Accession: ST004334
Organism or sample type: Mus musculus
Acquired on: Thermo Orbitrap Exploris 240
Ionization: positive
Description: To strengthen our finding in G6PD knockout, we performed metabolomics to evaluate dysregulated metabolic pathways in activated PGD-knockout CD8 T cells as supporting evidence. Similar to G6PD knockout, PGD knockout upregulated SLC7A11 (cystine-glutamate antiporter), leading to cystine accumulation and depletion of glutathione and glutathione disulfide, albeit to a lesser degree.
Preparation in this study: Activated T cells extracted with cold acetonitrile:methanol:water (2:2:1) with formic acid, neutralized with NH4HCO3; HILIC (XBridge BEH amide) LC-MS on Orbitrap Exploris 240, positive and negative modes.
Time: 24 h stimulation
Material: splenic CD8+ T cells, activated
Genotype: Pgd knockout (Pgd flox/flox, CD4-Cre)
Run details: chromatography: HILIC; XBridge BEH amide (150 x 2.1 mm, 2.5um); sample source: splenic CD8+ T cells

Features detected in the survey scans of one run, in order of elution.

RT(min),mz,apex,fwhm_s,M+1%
12.91,301.205,2.3e5,66,-
12.91,406.071,2.2e5,8,15
12.91,158.118,2.1e5,11,-
12.91,189.087,1.7e5,7,-
12.91,454.110,1.6e5,19,21
12.91,128.954,8.5e4,12,-
12.91,237.911,8.0e4,45,-
12.91,324.183,8.0e4,184,-
12.91,165.051,7.9e4,119,-
12.91,428.053,7.0e4,7,-
12.91,263.038,6.3e4,11,-
12.91,188.007,6.1e4,73,-
12.93,122.081,2.2e5,12,-
12.93,174.160,1.8e5,79,-
12.93,432.280,9.8e4,69,-
12.93,234.170,6.7e4,77,-
12.93,188.176,4.1e4,50,-
12.93,146.165,4.0e4,15,-
12.93,158.165,4.0e4,29,-
12.93,302.160,3.9e4,7,-
12.93,212.897,3.9e4,28,-
12.93,382.200,3.6e4,12,-
12.93,290.160,3.6e4,8,-
12.93,184.094,3.5e4,8,-
12.95,199.048,4.1e5,7,-
12.95,163.110,1.9e5,8,-
12.95,178.993,1.7e5,7,-
12.95,190.118,1.3e5,12,-
12.95,287.110,1.2e5,7,-
12.95,205.056,1.0e5,7,-
12.95,223.045,7.0e4,14,-
12.95,157.975,5.5e4,35,-
12.95,189.073,5.1e4,10,-
12.95,309.092,4.8e4,5,-
12.95,204.159,4.2e4,14,-
12.95,172.133,3.9e4,12,-
12.95,476.092,3.5e4,15,-
12.95,352.215,3.3e4,70,-
12.97,121.966,3.6e5,72,-
12.97,248.113,4.4e4,7,-
12.97,174.113,4.2e4,8,-
12.97,152.070,4.2e4,44,-
12.97,143.081,4.1e4,11,-
12.97,198.124,4.1e4,10,-
12.97,262.134,3.9e4,56,-
12.97,328.057,3.4e4,9,-
12.97,274.176,3.3e4,8,-
13.00,376.993,2.4e5,5,-
13.00,378.990,1.4e5,4,-
13.00,380.989,8.8e4,5,-
13.00,349.008,8.5e4,8,-
13.00,392.193,7.4e4,9,-
13.00,333.006,6.5e4,10,-
13.00,164.091,6.3e4,8,-
13.00,395.195,5.1e4,12,-
13.00,169.097,3.9e4,93,-
13.00,273.065,3.8e4,7,-
13.02,192.024,1.2e5,8,-
13.02,257.179,1.0e5,66,-
13.02,506.278,7.7e4,67,33
13.02,307.161,4.9e4,8,-
13.02,360.075,4.2e4,9,-
13.04,144.102,6.4e5,9,5
13.04,350.015,4.4e5,13,-
13.04,502.065,2.9e5,5,-
13.04,501.080,1.9e5,5,12
13.04,504.061,1.7e5,5,-
13.04,506.060,1.1e5,5,-
13.04,130.045,9.8e4,8,-
13.04,338.093,7.6e4,10,-
13.04,294.173,7.4e4,56,-
13.04,505.076,7.2e4,5,-
13.04,497.069,6.5e4,8,-
13.04,476.306,5.4e4,63,-
13.04,333.086,3.5e4,32,-
13.04,669.132,3.5e4,5,-
13.04,691.113,3.3e4,5,-
13.06,123.964,1.4e5,28,-
13.06,275.135,1.3e5,10,-
13.06,351.033,8.1e4,5,-
13.06,810.133,6.2e4,6,-
13.06,317.095,5.5e4,8,-
13.06,265.997,5.4e4,5,-
13.06,208.998,5.2e4,16,-
13.06,268.995,4.5e4,8,-
13.06,279.012,3.9e4,10,-
13.06,497.102,3.6e4,5,-
13.06,308.091,3.3e4,6,-
13.08,264.001,1.3e5,8,-
13.08,168.077,1.2e5,17,-
13.08,294.129,9.3e4,6,-
13.08,149.057,7.4e4,8,-
13.08,350.049,7.0e4,8,-
13.08,295.113,5.6e4,9,-
13.08,191.980,5.3e4,12,-
13.08,496.118,3.4e4,6,-
13.08,230.051,3.3e4,6,-
13.08,326.108,3.3e4,8,-
13.08,236.009,3.3e4,16,-
13.08,355.043,3.3e4,5,-
13.10,263.017,8.5e4,9,-
13.10,316.111,7.9e4,9,-
13.10,219.134,6.7e4,10,-
13.10,335.049,6.1e4,12,-
13.10,297.202,3.9e4,38,-
13.10,265.013,3.6e4,8,-
13.10,349.065,3.6e4,12,-
13.12,293.145,5.7e5,10,12
13.12,151.048,5.4e5,14,5
13.12,152.032,5.3e5,16,4
13.12,315.127,3.9e5,13,13
13.12,185.032,3.1e5,17,-
13.12,262.128,1.8e5,7,-
13.12,337.109,1.5e5,13,-
13.12,175.071,1.4e5,7,-
13.12,276.144,1.2e5,7,-
13.12,130.054,8.8e4,19,-
13.12,351.019,5.3e4,12,-
13.12,184.181,5.0e4,64,-
13.12,461.197,4.1e4,7,-
13.12,207.014,3.8e4,13,-
13.12,477.161,3.8e4,9,-
13.12,484.162,3.7e4,9,-
13.12,359.091,3.7e4,10,-
13.12,495.134,3.5e4,9,-
13.12,279.130,3.3e4,12,-
13.15,147.079,4.2e5,13,11
13.15,191.040,2.4e5,19,-
13.15,205.129,1.9e5,14,9
13.15,130.053,1.7e5,12,13
13.15,496.085,4.3e4,10,-
13.15,207.159,4.2e4,67,-
13.15,160.108,4.1e4,8,-
13.15,483.087,4.0e4,9,-
13.15,221.991,3.6e4,12,-
13.15,241.184,3.3e4,36,-
13.17,148.073,1.9e5,12,-
13.17,227.661,8.6e4,13,-
13.17,371.047,6.9e4,9,-
13.17,337.017,6.1e4,7,-
13.17,364.128,5.9e4,7,-
13.17,481.118,4.3e4,12,-
13.17,133.063,4.0e4,10,-
13.19,442.147,2.3e5,7,20
13.19,336.033,1.9e5,10,10
13.19,301.112,7.8e4,12,-
13.19,297.002,6.1e4,10,-
13.19,464.129,6.0e4,7,-
13.19,323.094,5.5e4,12,-
13.19,264.996,5.0e4,8,-
13.19,206.991,5.0e4,11,-
13.19,588.216,4.8e4,5,-
13.19,203.106,4.3e4,7,-
13.19,482.102,4.0e4,9,-
13.21,323.002,4.3e5,11,9
13.21,230.991,2.8e5,12,7
13.21,295.007,1.7e5,10,-
13.21,187.001,1.3e5,18,-
13.21,322.018,1.3e5,10,-
13.21,298.052,7.8e4,8,-
13.21,469.071,5.9e4,8,-
13.21,358.015,4.9e4,8,-
13.21,324.013,4.5e4,10,-
13.21,188.996,4.4e4,19,-
13.21,470.146,3.8e4,7,-
13.21,254.980,3.8e4,10,-
13.24,155.043,4.0e5,12,-
13.24,204.111,1.4e5,8,-
13.24,162.076,1.4e5,8,-
13.24,177.024,1.0e5,10,-
13.24,324.077,9.4e4,8,-
13.24,253.978,7.4e4,11,-
13.24,346.059,7.0e4,8,-
13.24,299.135,5.9e4,6,-
13.24,273.108,5.7e4,10,-
13.24,456.039,5.5e4,7,-
13.24,175.119,5.3e4,7,-
13.24,428.044,5.3e4,7,-
13.24,314.146,5.0e4,6,-
13.24,455.055,4.2e4,7,-
13.24,812.359,3.8e4,7,69
13.24,346.979,3.7e4,8,-
13.24,357.031,3.7e4,11,-
13.26,240.180,3.2e5,35,-
13.26,249.001,1.9e5,20,-
13.26,178.008,1.7e5,8,-
13.26,148.042,1.6e5,8,-
13.26,190.118,1.5e5,7,-
13.26,284.207,1.5e5,37,-
13.26,245.113,1.5e5,6,-
13.26,344.984,8.8e4,8,-
13.26,250.997,7.2e4,19,-
13.26,302.134,7.1e4,7,-
13.26,271.967,5.4e4,10,-
13.26,311.046,4.5e4,6,-
13.26,625.738,4.5e4,8,68
13.26,333.028,4.5e4,6,-
13.26,380.989,4.4e4,18,-
13.26,171.016,4.2e4,8,-
13.26,634.744,4.1e4,12,75
13.26,332.044,3.8e4,6,-
13.28,608.088,4.0e5,7,33
13.28,306.075,3.4e5,7,10
13.28,177.033,1.8e5,7,-
13.28,610.095,1.6e5,7,32
13.28,345.084,8.9e4,7,-
13.28,323.102,7.7e4,7,-
13.28,217.154,7.4e4,8,-
13.28,625.115,6.7e4,4,-
13.28,261.101,5.2e4,7,-
13.31,156.027,1.7e5,11,-
13.31,156.102,1.4e5,8,-
13.31,877.383,7.6e4,7,-
13.31,261.144,7.4e4,5,-
13.31,267.082,4.7e4,8,-
13.31,234.097,4.1e4,11,-
13.33,346.020,1.8e5,12,-
13.33,287.932,1.6e5,7,-
13.33,304.958,9.0e4,7,-
13.33,348.070,7.8e4,8,-
13.33,420.969,6.6e4,8,-
13.33,289.927,5.8e4,7,-
13.33,402.925,5.6e4,5,-
13.33,328.958,4.7e4,5,-
13.33,443.988,3.9e4,5,-
13.33,306.954,3.5e4,5,-
13.35,248.022,3.8e5,5,-
13.35,133.028,2.5e5,5,-
13.35,137.983,2.3e5,5,-
13.35,252.977,1.2e5,5,-
13.35,364.033,1.1e5,5,-
13.35,139.123,7.4e4,52,-
13.35,120.956,4.8e4,5,-
13.35,205.082,4.7e4,8,-
13.35,368.988,4.6e4,5,-
13.35,235.950,4.3e4,5,-
13.35,422.050,3.9e4,5,-
13.35,249.039,3.9e4,5,-
13.35,128.032,3.7e4,8,-
13.37,202.078,6.1e5,86,-
13.37,241.155,3.9e5,9,12
13.37,318.077,2.5e5,6,-
13.37,173.021,1.6e5,8,-
13.37,198.052,1.3e5,6,-
13.37,227.658,1.2e5,5,-
13.37,166.086,6.7e4,15,-
13.37,191.066,4.7e4,8,-
13.37,328.233,4.7e4,28,-
13.37,218.974,4.1e4,6,-
13.37,171.005,3.8e4,6,-
13.37,191.164,3.3e4,64,-
13.37,202.997,3.2e4,5,-
13.39,362.084,5.4e5,8,6
13.39,360.124,3.4e5,8,10
13.39,224.131,1.4e5,19,-
13.39,361.087,1.1e5,8,-
13.39,142.939,1.1e5,8,-
13.39,342.113,1.1e5,8,-
13.39,135.101,9.1e4,10,-
13.39,125.000,9.0e4,7,-
13.39,186.221,7.4e4,64,-
13.39,440.061,7.3e4,6,-
13.39,171.088,7.3e4,7,-
13.39,196.918,7.3e4,57,-
13.39,238.045,7.1e4,5,-
13.39,378.059,6.8e4,7,-
13.39,184.073,6.8e4,7,-
13.39,386.120,6.6e4,8,-
13.39,404.130,6.4e4,5,-
13.39,239.128,5.3e4,66,-
13.39,252.144,5.0e4,7,-
13.39,252.939,4.8e4,20,-
13.39,284.107,4.2e4,6,-
13.39,262.887,4.0e4,6,-
13.39,164.007,3.7e4,28,-
13.39,262.103,3.7e4,15,-
13.39,206.121,3.3e4,18,-
13.39,124.999,3.3e4,6,-
13.41,212.043,2.0e5,7,-
13.41,200.023,1.4e5,46,-
13.41,227.661,1.3e5,6,-
13.41,316.163,1.1e5,5,-
13.41,184.045,8.7e4,55,-
13.41,142.035,8.1e4,13,-
13.41,124.024,6.4e4,61,-
13.41,181.028,6.4e4,34,-
13.41,300.645,6.2e4,26,39
13.41,196.154,6.0e4,51,-
13.41,238.147,5.6e4,8,-
13.41,250.941,5.0e4,27,-
13.41,275.976,4.8e4,7,-
13.41,182.084,4.7e4,8,-
13.41,455.090,4.6e4,9,-
13.41,193.143,4.3e4,64,-
13.41,237.944,4.2e4,55,-
13.41,414.065,3.7e4,7,-
13.41,550.217,3.6e4,44,-
13.41,183.061,3.3e4,34,-
13.41,256.939,3.3e4,54,-
13.41,231.097,3.3e4,9,-
13.41,482.108,3.3e4,7,-
13.41,164.920,3.2e4,6,-
13.44,286.151,5.8e5,6,11
13.44,584.089,5.0e5,6,27
13.44,391.066,3.8e5,7,-
13.44,276.119,3.0e5,6,10
13.44,307.973,2.0e5,25,-
13.44,586.095,1.9e5,6,31
13.44,429.012,1.6e5,7,-
13.44,189.123,1.6e5,7,-
13.44,405.009,1.5e5,7,-
13.44,390.082,1.1e5,7,-
13.44,158.012,1.1e5,26,-
13.44,360.150,9.7e4,11,-
13.44,375.199,7.9e4,7,-
13.44,450.994,7.5e4,4,-
13.44,589.044,7.3e4,6,-
13.44,309.969,7.2e4,28,-
13.44,335.038,6.6e4,6,-
13.44,285.119,6.5e4,6,-
13.44,300.130,6.1e4,6,-
13.44,133.097,5.2e4,7,-
13.44,235.092,4.8e4,6,-
13.44,296.066,4.6e4,6,-
13.44,177.024,4.4e4,11,-
13.44,325.113,4.3e4,10,-
13.44,164.092,4.2e4,10,-
13.46,144.066,4.4e5,6,-
13.46,353.027,2.9e5,6,-
13.46,464.082,1.6e5,7,-
13.46,178.008,1.4e5,13,-
13.46,365.105,1.1e5,11,-
13.46,356.076,9.0e4,6,-
13.46,143.081,9.0e4,7,-
13.46,486.064,8.9e4,6,-
13.46,291.640,6.7e4,51,23
13.46,168.076,5.8e4,17,-
13.46,157.083,5.4e4,17,-
13.46,130.086,4.2e4,15,-
13.46,304.124,3.6e4,11,-
13.46,382.200,3.5e4,11,-
13.46,183.074,3.3e4,6,-
13.49,140.002,2.6e5,60,-
13.49,155.043,1.6e5,14,-
13.49,198.085,1.5e5,11,-
13.49,129.102,5.7e4,6,-
13.52,170.092,6.1e5,11,-
13.52,122.081,2.9e5,9,-
13.54,223.045,1.4e5,14,-
13.54,284.995,1.4e5,8,-
13.54,686.098,1.4e5,7,-
13.54,340.081,9.0e4,8,-
13.54,278.987,8.5e4,8,-
13.54,296.950,5.6e4,10,-
13.54,405.209,4.3e4,8,-
13.54,306.977,4.1e4,7,-
13.54,381.064,3.9e4,12,-
13.54,450.018,3.5e4,8,-
13.57,428.036,3.0e5,16,18
13.57,241.129,1.4e5,7,-
13.57,174.160,9.1e4,12,-
13.57,335.073,8.7e4,5,-
13.57,281.048,7.1e4,8,-
13.57,359.124,5.0e4,10,-
13.57,277.103,3.9e4,12,-
13.60,213.016,3.5e5,9,12
13.60,276.192,2.1e5,7,-
13.60,156.076,9.4e4,10,-
13.60,253.008,4.4e4,8,-
13.63,198.089,6.7e5,13,-
13.63,203.053,6.0e5,7,-
13.63,133.061,4.2e5,8,-
13.63,322.070,2.8e5,8,-
13.63,361.183,2.4e5,7,-
13.63,282.057,1.5e5,7,-
13.63,142.948,8.4e4,6,-
13.63,489.114,3.5e4,7,-
13.66,134.045,6.4e5,14,-
13.66,447.067,2.1e5,6,15
13.66,351.158,6.5e4,12,-
13.66,324.059,4.9e4,6,-
13.66,358.876,4.3e4,24,-
13.66,145.049,3.3e4,6,-
13.68,280.964,2.2e5,21,-
13.68,187.000,1.1e5,11,-
13.68,198.096,9.9e4,6,-
13.68,218.943,9.2e4,10,-
13.68,171.005,9.1e4,9,-
13.68,201.015,9.1e4,9,-
13.68,192.032,8.4e4,12,-
13.68,291.119,8.0e4,9,-
13.68,336.894,7.9e4,16,-
13.68,120.966,6.8e4,22,-
13.68,273.037,6.3e4,8,-
13.68,256.928,6.2e4,25,-
13.68,416.860,5.6e4,10,-
13.71,196.961,4.4e5,7,-
13.71,309.129,1.7e5,21,-
13.71,370.073,3.9e4,9,-
13.73,613.159,4.9e5,7,23
